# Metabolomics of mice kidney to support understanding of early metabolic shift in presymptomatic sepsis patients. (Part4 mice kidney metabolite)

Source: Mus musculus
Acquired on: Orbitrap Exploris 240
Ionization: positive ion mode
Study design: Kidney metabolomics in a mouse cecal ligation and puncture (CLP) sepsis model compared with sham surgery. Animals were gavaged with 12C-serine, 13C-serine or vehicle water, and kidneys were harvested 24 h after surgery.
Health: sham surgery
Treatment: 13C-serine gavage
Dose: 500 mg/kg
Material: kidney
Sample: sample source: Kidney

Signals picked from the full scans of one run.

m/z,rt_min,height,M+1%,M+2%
599.831,5.89,2.4e5,67,-
389.239,5.89,2.2e5,-,-
215.139,5.90,9.5e5,11,-
359.229,5.90,8.8e5,-,-
522.303,5.90,7.0e5,-,-
304.187,5.90,4.9e5,14,-
326.169,5.90,4.8e5,13,-
497.739,5.90,3.4e5,-,-
692.373,5.90,3.1e5,51,-
375.260,5.90,3.0e5,-,-
442.303,5.90,2.5e5,-,-
499.759,5.90,1.8e5,-,-
331.198,5.91,7.1e5,16,106
407.185,5.91,6.2e5,-,-
369.175,5.91,4.3e5,-,-
281.099,5.91,3.5e5,-,-
353.180,5.91,3.3e5,-,-
269.160,5.91,3.1e5,-,-
393.213,5.91,2.9e5,-,-
453.234,5.91,2.7e5,-,-
563.286,5.91,1.9e5,-,-
663.353,5.91,1.8e5,104,-
254.094,5.92,1.4e6,-,-
253.128,5.92,6.7e5,-,-
350.171,5.92,6.0e5,-,-
308.197,5.92,5.9e5,-,-
256.091,5.92,4.4e5,-,-
451.259,5.92,4.3e5,-,-
347.192,5.92,3.5e5,-,-
314.716,5.92,2.8e5,-,-
501.754,5.92,2.5e5,58,-
205.146,5.92,2.0e5,-,-
242.666,5.93,8.7e5,-,-
509.955,5.93,8.6e5,71,-
499.254,5.93,5.5e5,27,-
784.808,5.93,4.5e5,101,-
276.181,5.93,4.5e5,-,-
393.726,5.93,3.8e5,43,-
484.324,5.93,3.5e5,-,-
589.109,5.93,3.3e5,-,-
159.102,5.93,3.1e5,-,-
258.170,5.93,2.6e5,-,-
588.858,5.93,2.3e5,106,-
414.235,5.93,2.0e5,-,-
85.065,5.93,1.8e5,-,-
344.211,5.94,1.7e6,29,-
428.287,5.94,1.2e6,41,-
278.117,5.94,6.9e5,-,-
386.213,5.94,5.0e5,-,-
659.852,5.94,3.6e5,62,-
300.099,5.94,3.6e5,-,-
268.184,5.94,3.5e5,-,-
345.145,5.94,2.3e5,-,-
393.266,5.94,2.3e5,-,-
264.188,5.94,2.2e5,-,-
445.268,5.94,2.0e5,-,-
376.187,5.94,1.9e5,-,-
253.152,5.95,1.4e6,10,-
461.334,5.95,6.4e5,-,-
313.122,5.95,4.2e5,-,-
248.095,5.95,3.0e5,-,-
552.969,5.95,2.7e5,83,-
394.744,5.95,2.5e5,-,-
388.219,5.95,2.5e5,-,-
288.192,5.97,1.7e6,13,-
361.198,5.97,1.4e6,-,-
293.190,5.97,6.3e5,27,-
310.174,5.97,5.9e5,-,-
199.144,5.97,5.7e5,-,-
526.361,5.97,3.6e5,64,-
344.227,5.97,2.6e5,-,-
842.209,5.97,1.8e5,-,-
336.203,5.98,1.7e6,-,-
246.145,5.98,8.6e5,-,-
283.126,5.98,6.2e5,-,-
268.127,5.98,4.6e5,-,-
473.573,5.98,4.0e5,60,-
467.961,5.98,3.9e5,-,-
831.421,5.98,3.3e5,48,-
460.276,5.98,2.9e5,-,-
406.243,5.98,2.9e5,-,-
353.180,5.98,2.9e5,-,-
185.128,5.98,2.8e5,-,-
585.374,5.98,2.1e5,-,-
709.856,5.98,2.0e5,85,-
643.360,5.99,1.8e6,65,-
429.242,5.99,1.2e6,70,-
658.341,5.99,9.5e5,110,-
542.042,5.99,6.4e5,-,-
335.188,5.99,5.7e5,-,-
541.792,5.99,5.6e5,73,-
332.218,5.99,5.4e5,13,-
722.053,5.99,5.3e5,143,-
443.790,5.99,4.7e5,60,-
601.335,5.99,2.9e5,27,-
488.758,5.99,2.8e5,-,-
671.055,5.99,2.6e5,-,-
276.076,5.99,2.6e5,-,-
290.171,5.99,2.2e5,-,-
488.320,5.99,2.1e5,-,-
